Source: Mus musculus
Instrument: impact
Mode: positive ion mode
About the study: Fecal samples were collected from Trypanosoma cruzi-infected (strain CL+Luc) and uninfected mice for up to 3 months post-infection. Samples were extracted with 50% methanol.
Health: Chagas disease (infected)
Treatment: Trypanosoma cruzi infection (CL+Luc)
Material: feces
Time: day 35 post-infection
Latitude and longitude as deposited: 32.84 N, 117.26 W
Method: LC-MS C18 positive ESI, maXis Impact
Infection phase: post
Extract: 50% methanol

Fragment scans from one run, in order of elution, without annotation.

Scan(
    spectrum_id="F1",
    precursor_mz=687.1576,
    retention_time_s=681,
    peak_list=[(117.096, 54), (380.251, 59), (389.255, 81), (409.272, 77), (438.293, 95), (438.793, 42), (447.297, 100), (467.313, 85), (496.335, 68), (505.339, 84), (525.355, 54), (563.382, 70), (621.421, 85), (679.465, 98)]
)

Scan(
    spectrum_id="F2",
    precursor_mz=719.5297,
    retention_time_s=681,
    peak_list=[(117.097, 100), (175.138, 68), (233.179, 71), (409.270, 66), (431.284, 78), (438.291, 81), (447.296, 75), (460.305, 72), (489.328, 71), (505.340, 78), (563.381, 66), (607.406, 67), (665.451, 67), (679.465, 69)]
)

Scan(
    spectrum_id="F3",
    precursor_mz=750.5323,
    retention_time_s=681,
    peak_list=[(117.096, 71), (175.137, 87), (389.254, 84), (409.271, 72), (417.268, 71), (438.291, 77), (446.292, 83), (447.292, 97), (475.310, 78), (504.331, 74), (505.335, 84), (563.380, 100), (621.423, 67), (679.464, 85)]
)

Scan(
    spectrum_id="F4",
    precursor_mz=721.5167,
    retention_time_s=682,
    peak_list=[(117.097, 90), (389.251, 75), (402.264, 85), (431.286, 73), (433.280, 75), (438.293, 95), (447.295, 100), (460.305, 81), (467.314, 99), (489.326, 98), (491.324, 75), (496.333, 82), (505.339, 81), (679.464, 96)]
)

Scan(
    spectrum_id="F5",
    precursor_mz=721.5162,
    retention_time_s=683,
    peak_list=[(117.096, 72), (389.254, 77), (402.263, 82), (409.272, 100), (431.282, 84), (433.282, 75), (438.292, 98), (447.297, 72), (460.306, 76), (467.312, 90), (489.326, 73), (496.334, 66), (621.420, 66), (679.462, 86)]
)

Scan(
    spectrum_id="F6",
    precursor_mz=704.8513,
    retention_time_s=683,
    peak_list=[(389.255, 29), (438.292, 26), (447.296, 30), (467.312, 27), (496.333, 25), (505.338, 29), (621.423, 26), (679.464, 34), (686.810, 45), (687.139, 34), (701.483, 56), (701.817, 100), (702.152, 64), (702.487, 36)]
)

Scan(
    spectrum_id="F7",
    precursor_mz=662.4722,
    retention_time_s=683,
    peak_list=[(117.097, 73), (157.129, 66), (175.139, 100), (177.118, 61), (389.245, 52), (395.264, 50), (410.261, 50), (447.285, 54), (461.294, 59), (504.324, 58), (533.350, 54), (540.365, 55), (621.416, 60), (660.191, 60)]
)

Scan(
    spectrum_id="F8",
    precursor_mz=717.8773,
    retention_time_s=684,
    peak_list=[(117.096, 100), (175.137, 91), (380.251, 83), (402.262, 84), (431.283, 98), (433.280, 86), (438.290, 79), (447.295, 99), (460.308, 94), (467.312, 88), (489.326, 82), (491.323, 89), (496.335, 88), (665.446, 84)]
)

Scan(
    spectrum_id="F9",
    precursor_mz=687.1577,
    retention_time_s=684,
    peak_list=[(117.096, 73), (175.137, 45), (380.250, 56), (389.253, 78), (409.270, 94), (438.290, 100), (447.294, 95), (467.312, 91), (496.332, 64), (505.337, 87), (525.351, 55), (563.378, 79), (621.419, 78), (679.463, 99)]
)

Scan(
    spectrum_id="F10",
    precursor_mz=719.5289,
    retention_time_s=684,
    peak_list=[(117.096, 100), (175.137, 74), (409.270, 62), (431.282, 66), (433.279, 62), (438.289, 69), (447.294, 66), (460.304, 69), (467.311, 60), (491.320, 70), (505.336, 67), (621.421, 65), (665.445, 71), (679.462, 76)]
)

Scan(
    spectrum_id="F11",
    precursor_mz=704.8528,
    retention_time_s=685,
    peak_list=[(117.096, 72), (175.137, 65), (389.253, 73), (409.271, 72), (438.291, 100), (447.294, 96), (467.312, 61), (496.333, 68), (505.336, 81), (563.380, 75), (621.420, 75), (679.462, 82), (701.814, 89), (702.149, 61)]
)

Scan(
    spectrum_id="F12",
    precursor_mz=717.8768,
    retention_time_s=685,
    peak_list=[(117.096, 96), (175.138, 80), (389.254, 78), (402.262, 75), (431.283, 100), (433.278, 87), (438.290, 79), (447.294, 91), (460.303, 91), (467.312, 81), (489.323, 97), (505.335, 85), (621.419, 70), (679.459, 78)]
)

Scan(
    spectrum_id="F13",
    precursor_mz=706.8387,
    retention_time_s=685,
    peak_list=[(117.096, 70), (380.250, 61), (389.253, 76), (409.269, 94), (438.290, 100), (447.295, 94), (467.312, 90), (496.333, 83), (505.336, 73), (525.352, 72), (563.379, 66), (621.420, 78), (679.462, 81), (686.807, 55)]
)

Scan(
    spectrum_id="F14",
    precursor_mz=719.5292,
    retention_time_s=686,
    peak_list=[(117.096, 100), (175.137, 63), (409.271, 65), (431.283, 92), (433.280, 73), (438.292, 71), (447.294, 77), (460.305, 73), (489.326, 67), (505.338, 83), (563.378, 63), (621.420, 77), (665.447, 72), (679.464, 65)]
)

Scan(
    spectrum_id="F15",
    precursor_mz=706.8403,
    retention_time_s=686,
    peak_list=[(117.097, 53), (380.249, 71), (389.256, 67), (409.270, 85), (438.291, 100), (447.296, 88), (467.313, 82), (467.815, 54), (496.333, 61), (505.337, 63), (525.355, 63), (563.380, 59), (621.419, 63), (679.462, 75)]
)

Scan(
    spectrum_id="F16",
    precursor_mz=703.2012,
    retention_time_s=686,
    peak_list=[(117.096, 57), (175.137, 55), (380.250, 60), (389.254, 67), (409.269, 80), (438.291, 93), (447.295, 100), (467.312, 83), (496.335, 74), (505.338, 86), (525.354, 60), (563.378, 78), (621.419, 81), (679.463, 86)]
)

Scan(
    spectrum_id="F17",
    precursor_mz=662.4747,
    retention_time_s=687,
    peak_list=[(117.096, 100), (133.091, 70), (144.082, 65), (175.138, 62), (402.262, 67), (409.266, 59), (438.293, 67), (446.282, 66), (447.290, 70), (454.285, 55), (475.305, 56), (505.325, 63), (526.346, 75), (625.383, 58)]
)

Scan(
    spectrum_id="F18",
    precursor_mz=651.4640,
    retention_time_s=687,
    peak_list=[(117.096, 100), (410.264, 71), (446.293, 62), (447.289, 64), (453.298, 65), (461.293, 59), (467.310, 58), (490.317, 100), (504.331, 63), (540.355, 77), (570.370, 75), (584.387, 62), (648.455, 74), (649.433, 93)]
)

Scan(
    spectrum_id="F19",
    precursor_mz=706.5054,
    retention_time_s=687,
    peak_list=[(380.250, 66), (389.255, 63), (409.272, 91), (438.293, 89), (447.296, 100), (467.312, 93), (467.815, 49), (496.334, 90), (505.338, 83), (525.355, 60), (554.376, 49), (563.380, 68), (621.422, 78), (679.462, 82)]
)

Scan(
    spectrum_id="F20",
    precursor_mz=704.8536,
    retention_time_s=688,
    peak_list=[(117.097, 81), (175.138, 59), (380.250, 60), (389.255, 87), (409.271, 93), (438.293, 92), (447.295, 99), (467.313, 94), (496.335, 71), (505.338, 96), (525.356, 60), (563.381, 79), (621.421, 87), (679.465, 100)]
)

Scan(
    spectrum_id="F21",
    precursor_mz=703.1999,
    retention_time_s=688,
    peak_list=[(117.096, 55), (175.137, 54), (380.251, 65), (389.255, 76), (409.271, 90), (438.292, 100), (447.297, 92), (467.313, 86), (496.335, 80), (505.339, 88), (525.354, 51), (563.379, 75), (621.422, 80), (679.463, 95)]
)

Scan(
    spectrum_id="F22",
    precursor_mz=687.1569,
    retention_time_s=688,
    peak_list=[(117.096, 51), (186.129, 48), (380.253, 58), (389.253, 64), (409.271, 69), (438.293, 100), (447.297, 88), (467.312, 77), (496.333, 60), (505.337, 67), (563.382, 52), (621.424, 48), (679.464, 79), (685.460, 82)]
)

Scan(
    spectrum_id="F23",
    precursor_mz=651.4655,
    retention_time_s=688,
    peak_list=[(99.086, 76), (108.091, 60), (115.082, 56), (117.096, 84), (438.290, 100), (460.309, 58), (467.308, 68), (476.306, 59), (496.330, 83), (505.332, 65), (554.376, 63), (583.396, 69), (648.432, 72), (649.428, 67)]
)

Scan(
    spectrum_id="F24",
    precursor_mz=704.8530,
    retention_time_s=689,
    peak_list=[(117.096, 65), (380.249, 58), (389.254, 67), (409.271, 69), (438.291, 82), (447.296, 100), (467.312, 70), (467.814, 41), (496.333, 64), (505.337, 85), (525.354, 50), (563.379, 74), (621.419, 75), (679.463, 83)]
)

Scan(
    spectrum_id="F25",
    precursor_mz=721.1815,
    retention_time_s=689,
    peak_list=[(117.096, 86), (409.270, 70), (431.284, 100), (433.280, 71), (438.292, 92), (447.296, 89), (460.303, 96), (467.311, 75), (496.332, 66), (505.337, 77), (518.347, 72), (621.420, 70), (665.448, 66), (679.461, 65)]
)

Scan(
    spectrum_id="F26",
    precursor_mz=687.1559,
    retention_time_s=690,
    peak_list=[(117.096, 94), (175.137, 87), (380.246, 51), (389.256, 62), (409.271, 81), (438.288, 80), (447.296, 67), (467.316, 60), (496.334, 63), (505.341, 82), (563.376, 62), (621.417, 66), (679.470, 70), (685.457, 100)]
)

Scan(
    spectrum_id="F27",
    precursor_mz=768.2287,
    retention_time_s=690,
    peak_list=[(117.096, 94), (175.137, 73), (233.179, 75), (409.270, 64), (438.291, 63), (446.288, 91), (447.294, 88), (475.310, 100), (505.337, 74), (563.379, 59), (621.418, 63), (720.830, 64), (721.161, 65), (753.493, 68)]
)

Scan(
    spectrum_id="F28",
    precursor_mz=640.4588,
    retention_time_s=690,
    peak_list=[(117.096, 100), (133.090, 58), (381.238, 79), (388.243, 58), (424.278, 88), (460.304, 86), (467.316, 72), (475.814, 57), (489.325, 65), (497.322, 81), (504.326, 59), (511.338, 63), (512.329, 56), (540.363, 60)]
)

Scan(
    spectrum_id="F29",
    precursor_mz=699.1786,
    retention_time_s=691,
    peak_list=[(117.096, 92), (175.137, 71), (233.180, 44), (380.251, 44), (389.256, 79), (409.270, 62), (438.290, 61), (447.296, 98), (467.315, 68), (496.334, 56), (505.338, 100), (563.377, 79), (621.419, 75), (679.463, 90)]
)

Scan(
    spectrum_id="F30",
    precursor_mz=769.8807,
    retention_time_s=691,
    peak_list=[(117.096, 100), (157.127, 79), (175.137, 75), (389.253, 92), (409.271, 80), (446.288, 83), (447.297, 98), (475.310, 91), (475.812, 79), (496.332, 74), (505.335, 80), (621.419, 93), (679.465, 75), (737.502, 84)]
)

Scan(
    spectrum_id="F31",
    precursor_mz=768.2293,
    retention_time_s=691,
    peak_list=[(99.086, 54), (117.097, 100), (175.137, 75), (233.178, 50), (417.269, 50), (446.287, 86), (447.293, 63), (467.311, 51), (475.309, 63), (504.332, 59), (505.334, 58), (621.420, 55), (679.465, 51), (753.501, 55)]
)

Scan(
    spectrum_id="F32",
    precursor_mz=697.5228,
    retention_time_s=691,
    peak_list=[(117.096, 88), (175.138, 66), (233.178, 47), (380.249, 47), (389.255, 70), (409.272, 69), (438.292, 84), (447.295, 100), (467.312, 89), (496.334, 68), (505.338, 79), (563.380, 52), (621.421, 62), (679.461, 57)]
)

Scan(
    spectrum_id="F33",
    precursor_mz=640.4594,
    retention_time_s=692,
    peak_list=[(157.125, 76), (389.251, 68), (403.255, 84), (417.268, 85), (424.279, 69), (438.292, 90), (460.310, 78), (482.318, 96), (489.327, 100), (496.326, 78), (505.329, 79), (511.343, 73), (525.354, 81), (547.369, 72)]
)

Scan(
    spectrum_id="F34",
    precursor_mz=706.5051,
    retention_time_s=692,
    peak_list=[(117.096, 58), (380.249, 54), (389.254, 70), (409.270, 78), (438.290, 98), (438.794, 48), (447.295, 93), (467.312, 100), (496.333, 80), (505.337, 78), (525.354, 64), (563.378, 77), (621.420, 77), (679.462, 93)]
)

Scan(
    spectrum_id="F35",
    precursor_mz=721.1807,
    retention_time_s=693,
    peak_list=[(117.097, 84), (389.254, 63), (409.270, 76), (431.282, 100), (433.277, 74), (438.291, 67), (447.295, 59), (460.305, 77), (467.311, 66), (489.326, 72), (491.322, 56), (496.335, 66), (505.337, 58), (679.459, 73)]
)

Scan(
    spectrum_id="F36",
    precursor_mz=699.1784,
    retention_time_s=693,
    peak_list=[(117.096, 82), (175.137, 61), (233.179, 44), (380.252, 41), (389.254, 64), (409.270, 57), (438.291, 62), (447.296, 100), (467.312, 68), (496.334, 50), (505.337, 89), (563.379, 73), (621.422, 75), (679.462, 67)]
)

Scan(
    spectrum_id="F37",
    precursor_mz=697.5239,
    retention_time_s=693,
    peak_list=[(117.096, 83), (175.138, 78), (233.180, 50), (380.251, 69), (389.254, 77), (409.271, 74), (438.293, 98), (447.297, 100), (467.313, 76), (467.814, 50), (505.339, 76), (563.377, 63), (621.420, 56), (679.460, 50)]
)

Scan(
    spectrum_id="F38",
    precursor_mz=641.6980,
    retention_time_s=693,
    peak_list=[(117.097, 80), (133.091, 64), (424.277, 89), (431.284, 100), (438.287, 61), (454.287, 60), (467.314, 91), (496.335, 99), (505.330, 83), (525.352, 75), (547.369, 58), (554.372, 64), (621.416, 77), (639.395, 62)]
)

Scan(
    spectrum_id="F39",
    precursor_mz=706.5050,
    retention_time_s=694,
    peak_list=[(117.096, 55), (380.250, 61), (389.254, 68), (409.271, 85), (438.291, 100), (438.793, 47), (447.296, 97), (467.312, 97), (496.333, 82), (505.337, 78), (525.354, 63), (563.379, 71), (621.420, 74), (679.464, 92)]
)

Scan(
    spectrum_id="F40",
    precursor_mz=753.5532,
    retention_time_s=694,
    peak_list=[(117.096, 100), (175.138, 63), (424.276, 67), (438.292, 59), (447.295, 65), (453.296, 63), (467.311, 57), (482.320, 77), (505.339, 67), (511.340, 63), (706.156, 92), (706.487, 98), (706.822, 82), (737.501, 60)]
)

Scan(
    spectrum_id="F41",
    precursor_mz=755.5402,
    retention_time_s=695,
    peak_list=[(424.276, 70), (438.291, 56), (447.296, 60), (453.297, 60), (482.316, 66), (496.335, 56), (505.337, 52), (511.337, 78), (540.359, 58), (621.425, 65), (706.154, 85), (706.487, 100), (706.824, 69), (709.469, 53)]
)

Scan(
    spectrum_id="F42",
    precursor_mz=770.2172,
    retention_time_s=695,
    peak_list=[(175.136, 68), (388.245, 62), (409.268, 74), (417.266, 68), (446.287, 100), (467.312, 78), (475.309, 83), (475.811, 68), (504.333, 85), (533.854, 63), (679.463, 63), (706.489, 74), (737.500, 82), (753.503, 65)]
)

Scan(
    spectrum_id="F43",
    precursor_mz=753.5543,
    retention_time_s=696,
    peak_list=[(99.086, 65), (117.096, 94), (419.265, 60), (424.276, 77), (453.295, 62), (467.312, 63), (477.310, 63), (482.322, 74), (496.333, 70), (511.341, 65), (621.420, 60), (706.159, 62), (706.486, 100), (737.507, 64)]
)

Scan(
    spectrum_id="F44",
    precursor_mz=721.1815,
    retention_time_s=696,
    peak_list=[(117.096, 81), (233.179, 65), (389.257, 63), (409.271, 79), (438.293, 74), (447.295, 91), (460.305, 77), (467.312, 100), (489.323, 67), (496.332, 77), (505.341, 64), (563.381, 72), (621.423, 69), (679.461, 75)]
)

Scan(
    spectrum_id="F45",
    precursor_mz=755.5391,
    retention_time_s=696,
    peak_list=[(117.096, 99), (395.256, 93), (424.275, 90), (438.291, 98), (447.296, 73), (453.298, 99), (467.312, 86), (482.317, 100), (496.335, 73), (511.341, 84), (706.489, 97), (706.819, 83), (709.476, 79), (737.506, 76)]
)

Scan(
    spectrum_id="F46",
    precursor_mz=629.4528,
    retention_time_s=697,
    peak_list=[(115.078, 65), (403.254, 82), (409.274, 76), (431.278, 79), (438.291, 88), (453.299, 61), (467.310, 81), (490.322, 69), (496.335, 100), (518.351, 69), (547.874, 64), (548.357, 62), (554.375, 69), (595.372, 65)]
)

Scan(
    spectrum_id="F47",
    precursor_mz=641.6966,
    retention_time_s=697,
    peak_list=[(117.097, 59), (349.188, 74), (380.252, 61), (389.245, 94), (409.276, 79), (438.290, 100), (447.284, 92), (467.308, 65), (489.326, 80), (496.336, 90), (505.325, 79), (525.355, 88), (554.377, 78), (639.403, 63)]
)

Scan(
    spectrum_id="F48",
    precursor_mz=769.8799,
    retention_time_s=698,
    peak_list=[(117.097, 84), (388.246, 79), (389.252, 98), (438.293, 89), (446.291, 91), (447.294, 83), (467.313, 79), (475.310, 100), (504.333, 89), (533.351, 88), (621.422, 87), (695.459, 76), (737.505, 93), (753.503, 77)]
)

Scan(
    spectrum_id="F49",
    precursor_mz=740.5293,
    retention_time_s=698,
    peak_list=[(117.096, 84), (389.255, 65), (409.271, 77), (431.283, 67), (438.291, 65), (447.294, 82), (460.305, 76), (467.314, 81), (505.342, 89), (518.346, 64), (525.355, 67), (679.464, 100), (723.484, 75), (737.498, 82)]
)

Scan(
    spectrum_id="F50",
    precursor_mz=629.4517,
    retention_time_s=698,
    peak_list=[(117.097, 53), (363.202, 56), (409.271, 100), (431.282, 51), (438.290, 76), (447.296, 53), (460.298, 51), (467.313, 62), (496.332, 79), (518.345, 50), (525.350, 92), (563.387, 51), (570.363, 55), (583.898, 49)]
)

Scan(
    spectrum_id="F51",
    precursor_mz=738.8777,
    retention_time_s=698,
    peak_list=[(117.096, 95), (157.127, 86), (175.137, 100), (389.256, 86), (431.281, 81), (438.291, 95), (447.296, 99), (460.305, 83), (467.309, 95), (489.324, 89), (505.339, 75), (518.345, 74), (621.424, 73), (665.452, 72)]
)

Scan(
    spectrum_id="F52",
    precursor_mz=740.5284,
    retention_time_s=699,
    peak_list=[(117.096, 80), (175.137, 74), (380.248, 67), (402.262, 100), (431.284, 75), (433.279, 70), (447.296, 83), (460.303, 84), (467.311, 83), (489.323, 100), (496.330, 94), (563.379, 75), (679.462, 71), (737.503, 93)]
)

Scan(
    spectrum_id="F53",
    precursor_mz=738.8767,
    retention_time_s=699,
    peak_list=[(117.095, 79), (175.138, 100), (389.252, 67), (402.260, 77), (409.269, 73), (431.284, 98), (447.293, 76), (460.305, 78), (467.313, 71), (489.321, 84), (496.330, 73), (665.443, 66), (679.462, 89), (723.489, 70)]
)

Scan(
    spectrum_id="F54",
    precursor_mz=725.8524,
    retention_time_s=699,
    peak_list=[(389.253, 18), (409.270, 24), (438.291, 17), (447.296, 21), (467.311, 28), (496.331, 18), (505.336, 17), (525.357, 18), (563.377, 17), (621.421, 19), (706.150, 100), (706.487, 96), (706.819, 45), (707.156, 21)]
)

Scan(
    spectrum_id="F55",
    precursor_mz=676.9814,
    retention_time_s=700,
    peak_list=[(115.079, 56), (117.096, 99), (133.092, 55), (157.127, 75), (175.138, 100), (410.262, 66), (468.306, 64), (475.308, 61), (497.824, 62), (504.333, 61), (533.347, 66), (555.359, 65), (584.378, 57), (676.971, 78)]
)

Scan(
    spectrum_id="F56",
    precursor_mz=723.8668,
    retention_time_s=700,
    peak_list=[(117.095, 22), (409.270, 19), (438.292, 21), (467.310, 19), (496.332, 21), (505.339, 19), (563.377, 18), (621.419, 20), (706.152, 42), (706.485, 35), (720.825, 94), (721.162, 100), (721.495, 71), (721.832, 34)]
)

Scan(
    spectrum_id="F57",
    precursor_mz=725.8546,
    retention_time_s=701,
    peak_list=[(117.097, 38), (389.254, 49), (409.269, 50), (438.290, 59), (447.294, 62), (467.311, 55), (496.332, 46), (525.355, 43), (563.378, 38), (621.421, 40), (679.462, 47), (706.153, 94), (706.487, 100), (706.823, 59)]
)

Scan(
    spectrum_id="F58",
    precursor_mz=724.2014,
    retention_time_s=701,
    peak_list=[(175.137, 44), (409.270, 43), (438.290, 62), (447.294, 52), (467.309, 49), (496.331, 46), (505.335, 45), (621.419, 48), (679.463, 48), (706.151, 58), (706.489, 73), (720.827, 79), (721.162, 100), (721.496, 90)]
)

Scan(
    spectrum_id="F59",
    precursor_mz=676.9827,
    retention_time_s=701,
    peak_list=[(115.080, 59), (117.097, 81), (133.092, 93), (175.136, 77), (410.261, 63), (439.282, 100), (446.285, 62), (447.286, 61), (475.313, 82), (490.312, 70), (504.328, 59), (505.321, 59), (621.413, 60), (656.436, 68)]
)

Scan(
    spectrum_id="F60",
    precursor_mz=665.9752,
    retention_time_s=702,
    peak_list=[(89.066, 47), (117.095, 64), (133.090, 47), (175.137, 54), (226.956, 63), (417.267, 58), (446.289, 58), (475.305, 65), (490.317, 52), (496.332, 51), (533.344, 46), (663.444, 100), (663.690, 75), (663.943, 52)]
)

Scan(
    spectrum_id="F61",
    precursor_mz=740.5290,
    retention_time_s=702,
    peak_list=[(117.096, 77), (402.264, 75), (409.270, 79), (431.283, 74), (438.292, 81), (447.296, 74), (460.305, 100), (467.311, 67), (489.324, 85), (496.334, 68), (505.335, 63), (621.421, 65), (679.460, 61), (737.501, 91)]
)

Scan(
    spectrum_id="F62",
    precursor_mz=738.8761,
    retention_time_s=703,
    peak_list=[(117.096, 100), (402.264, 68), (431.285, 72), (438.290, 65), (447.296, 75), (460.305, 69), (467.313, 77), (489.326, 65), (505.336, 78), (518.344, 64), (563.377, 61), (665.451, 61), (679.462, 67), (736.743, 66)]
)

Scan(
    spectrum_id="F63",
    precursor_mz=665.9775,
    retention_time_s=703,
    peak_list=[(115.080, 76), (226.956, 73), (425.265, 73), (439.275, 81), (468.304, 70), (475.306, 100), (482.322, 76), (490.314, 84), (511.838, 72), (519.334, 78), (525.360, 77), (533.349, 68), (621.420, 73), (663.697, 85)]
)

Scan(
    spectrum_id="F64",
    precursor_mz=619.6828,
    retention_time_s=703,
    peak_list=[(374.230, 75), (403.248, 47), (438.291, 100), (447.293, 74), (461.290, 60), (467.309, 58), (467.812, 62), (496.340, 59), (519.332, 52), (525.348, 95), (525.852, 64), (554.875, 54), (582.395, 50), (617.405, 67)]
)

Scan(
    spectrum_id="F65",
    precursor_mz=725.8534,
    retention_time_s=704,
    peak_list=[(117.096, 56), (380.250, 51), (389.255, 60), (409.270, 70), (438.292, 97), (447.296, 72), (467.313, 100), (496.335, 98), (505.339, 75), (525.355, 61), (554.376, 52), (563.378, 58), (621.419, 61), (679.462, 75)]
)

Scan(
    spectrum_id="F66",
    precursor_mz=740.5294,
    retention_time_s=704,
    peak_list=[(117.096, 72), (409.273, 66), (431.285, 77), (433.280, 64), (438.292, 100), (447.296, 70), (460.305, 99), (467.311, 72), (489.321, 96), (496.332, 74), (525.354, 71), (665.446, 68), (723.490, 73), (737.502, 92)]
)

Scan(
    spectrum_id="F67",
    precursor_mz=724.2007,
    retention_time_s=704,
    peak_list=[(117.096, 73), (175.137, 49), (380.251, 50), (389.254, 71), (409.271, 86), (438.292, 100), (447.296, 82), (467.312, 95), (496.334, 74), (505.338, 68), (525.355, 64), (563.377, 82), (621.419, 62), (679.462, 80)]
)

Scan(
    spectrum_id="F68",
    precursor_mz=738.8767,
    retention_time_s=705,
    peak_list=[(175.138, 61), (402.263, 67), (409.270, 63), (431.285, 100), (433.280, 69), (438.292, 79), (447.297, 67), (460.305, 94), (467.311, 69), (489.326, 91), (505.338, 66), (665.450, 72), (679.464, 69), (723.490, 66)]
)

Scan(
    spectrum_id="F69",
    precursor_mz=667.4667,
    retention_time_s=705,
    peak_list=[(87.049, 58), (117.095, 51), (226.954, 78), (233.179, 52), (402.261, 49), (409.270, 55), (417.266, 73), (424.278, 53), (438.287, 62), (453.291, 56), (504.328, 62), (519.338, 54), (621.418, 63), (665.957, 100)]
)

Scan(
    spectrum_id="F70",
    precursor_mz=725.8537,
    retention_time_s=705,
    peak_list=[(117.096, 54), (380.250, 59), (389.256, 61), (409.271, 70), (438.291, 88), (447.296, 75), (467.312, 100), (496.333, 75), (505.338, 54), (525.355, 54), (554.377, 45), (563.379, 49), (621.422, 60), (679.464, 72)]
)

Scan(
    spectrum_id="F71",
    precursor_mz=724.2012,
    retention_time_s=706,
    peak_list=[(117.096, 67), (380.248, 67), (389.255, 73), (409.271, 83), (438.292, 90), (447.295, 100), (467.311, 100), (496.333, 80), (505.339, 79), (525.354, 56), (554.377, 54), (563.379, 74), (621.421, 68), (679.463, 90)]
)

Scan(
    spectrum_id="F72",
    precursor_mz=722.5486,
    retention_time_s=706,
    peak_list=[(117.096, 60), (380.251, 54), (389.253, 63), (409.270, 78), (438.291, 100), (447.295, 78), (467.313, 94), (496.332, 82), (505.337, 65), (525.353, 62), (554.376, 46), (563.379, 61), (621.422, 71), (679.463, 78)]
)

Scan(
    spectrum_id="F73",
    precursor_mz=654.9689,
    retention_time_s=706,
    peak_list=[(115.081, 40), (117.096, 47), (175.136, 47), (233.179, 45), (417.264, 38), (432.275, 41), (439.284, 47), (476.301, 48), (511.339, 57), (562.375, 61), (651.943, 51), (652.199, 41), (652.442, 100), (652.693, 75)]
)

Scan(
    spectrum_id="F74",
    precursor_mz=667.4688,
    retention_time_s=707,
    peak_list=[(117.096, 66), (175.137, 36), (226.957, 51), (409.269, 44), (431.284, 43), (438.294, 44), (447.296, 42), (475.309, 41), (496.332, 50), (505.332, 37), (525.355, 54), (525.855, 40), (621.421, 36), (665.960, 100)]
)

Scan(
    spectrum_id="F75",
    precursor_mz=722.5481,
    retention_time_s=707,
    peak_list=[(117.096, 60), (380.249, 55), (389.253, 68), (409.270, 89), (438.292, 98), (447.297, 84), (467.311, 100), (467.815, 54), (496.334, 94), (505.337, 74), (525.352, 70), (563.380, 60), (621.422, 73), (679.464, 76)]
)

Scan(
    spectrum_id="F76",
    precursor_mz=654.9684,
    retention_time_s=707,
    peak_list=[(89.064, 57), (117.097, 100), (133.090, 62), (381.239, 67), (410.265, 56), (467.308, 60), (475.303, 75), (490.319, 59), (504.333, 59), (526.347, 63), (540.360, 77), (548.358, 64), (569.377, 58), (652.444, 70)]
)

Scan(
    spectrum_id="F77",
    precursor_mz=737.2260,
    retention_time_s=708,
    peak_list=[(117.097, 100), (402.262, 79), (409.268, 74), (431.283, 81), (433.280, 69), (438.292, 85), (447.297, 66), (460.304, 88), (467.310, 94), (489.325, 66), (496.333, 71), (518.349, 79), (547.366, 64), (723.488, 73)]
)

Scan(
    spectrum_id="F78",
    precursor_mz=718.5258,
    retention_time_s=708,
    peak_list=[(117.096, 75), (175.137, 55), (380.250, 52), (389.253, 62), (409.271, 69), (438.293, 84), (447.295, 100), (467.312, 73), (496.333, 63), (505.338, 95), (525.354, 55), (563.379, 74), (621.421, 72), (679.462, 84)]
)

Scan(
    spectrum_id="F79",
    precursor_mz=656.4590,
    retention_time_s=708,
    peak_list=[(388.251, 67), (395.253, 61), (417.266, 73), (431.277, 61), (447.294, 83), (461.292, 93), (467.313, 67), (482.320, 100), (497.322, 70), (505.332, 61), (525.350, 66), (547.361, 71), (555.369, 62), (651.433, 69)]
)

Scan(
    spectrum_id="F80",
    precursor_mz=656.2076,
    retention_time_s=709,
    peak_list=[(133.090, 78), (373.240, 80), (389.250, 74), (424.275, 73), (438.285, 74), (446.290, 76), (447.300, 85), (460.298, 83), (475.306, 78), (489.325, 79), (490.314, 75), (505.321, 73), (554.378, 77), (563.375, 100)]
)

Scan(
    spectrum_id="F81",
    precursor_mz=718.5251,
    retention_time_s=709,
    peak_list=[(117.096, 79), (175.137, 68), (380.252, 56), (389.253, 68), (409.271, 75), (438.292, 75), (447.298, 100), (467.311, 77), (496.333, 53), (505.338, 87), (525.355, 52), (563.381, 74), (621.421, 70), (679.465, 77)]
)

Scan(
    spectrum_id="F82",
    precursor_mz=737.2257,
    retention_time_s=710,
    peak_list=[(117.096, 91), (389.256, 67), (402.262, 76), (409.271, 72), (431.287, 70), (438.293, 100), (467.314, 86), (489.324, 78), (491.324, 69), (496.332, 71), (518.346, 89), (547.366, 72), (679.466, 74), (723.492, 70)]
)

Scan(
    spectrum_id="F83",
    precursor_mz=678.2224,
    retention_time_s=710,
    peak_list=[(389.253, 81), (409.275, 62), (431.284, 65), (438.294, 100), (447.299, 69), (460.304, 69), (467.317, 94), (467.821, 64), (496.333, 82), (496.836, 69), (525.357, 80), (525.859, 79), (583.392, 67), (665.434, 65)]
)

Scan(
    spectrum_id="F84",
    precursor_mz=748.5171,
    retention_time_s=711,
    peak_list=[(117.097, 2), (725.502, 80), (725.837, 100), (726.172, 64), (726.507, 37), (726.843, 17), (727.172, 4), (744.848, 9), (745.189, 9), (745.520, 8), (745.854, 4)]
)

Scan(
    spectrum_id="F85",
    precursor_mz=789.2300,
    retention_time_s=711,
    peak_list=[(99.085, 97), (117.097, 98), (175.137, 99), (409.270, 100), (446.292, 90), (447.294, 73), (467.314, 84), (475.312, 76), (504.331, 74), (505.337, 73), (533.349, 65), (621.423, 73), (737.509, 88), (740.177, 68)]
)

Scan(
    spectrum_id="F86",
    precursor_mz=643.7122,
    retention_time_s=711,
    peak_list=[(388.244, 46), (395.255, 57), (424.275, 66), (482.319, 49), (496.329, 81), (504.339, 54), (533.844, 62), (540.365, 46), (547.372, 58), (605.407, 48), (640.430, 47), (640.924, 54), (641.423, 100), (641.926, 47)]
)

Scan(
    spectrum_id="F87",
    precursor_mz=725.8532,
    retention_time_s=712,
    peak_list=[(380.248, 66), (389.253, 59), (409.271, 96), (438.291, 93), (447.295, 79), (467.312, 100), (467.813, 49), (496.333, 88), (505.337, 62), (525.355, 68), (554.375, 51), (563.379, 66), (621.420, 70), (679.462, 75)]
)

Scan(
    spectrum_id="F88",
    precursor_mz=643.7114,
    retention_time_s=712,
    peak_list=[(117.095, 100), (417.773, 62), (439.280, 55), (477.306, 54), (489.828, 55), (497.329, 62), (511.338, 56), (519.339, 76), (525.358, 71), (555.362, 55), (584.891, 56), (640.414, 62), (640.913, 83), (641.422, 82)]
)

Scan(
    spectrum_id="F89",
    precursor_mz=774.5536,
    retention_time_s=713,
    peak_list=[(117.096, 31), (366.232, 30), (424.279, 34), (438.292, 48), (447.299, 35), (453.294, 31), (467.314, 37), (482.315, 34), (511.339, 50), (679.462, 30), (725.501, 89), (725.834, 100), (726.168, 56), (767.510, 29)]
)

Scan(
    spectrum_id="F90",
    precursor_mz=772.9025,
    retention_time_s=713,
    peak_list=[(117.096, 46), (175.137, 41), (395.255, 26), (409.272, 29), (419.265, 26), (424.276, 37), (453.300, 43), (467.312, 26), (511.344, 28), (725.501, 80), (725.836, 100), (726.170, 46), (726.503, 33), (737.509, 29)]
)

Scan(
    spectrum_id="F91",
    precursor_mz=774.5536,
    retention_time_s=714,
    peak_list=[(117.096, 46), (389.254, 37), (409.270, 40), (424.277, 38), (438.291, 40), (453.295, 55), (467.310, 42), (482.321, 48), (505.337, 39), (511.339, 37), (725.498, 100), (725.838, 100), (726.169, 63), (737.505, 42)]
)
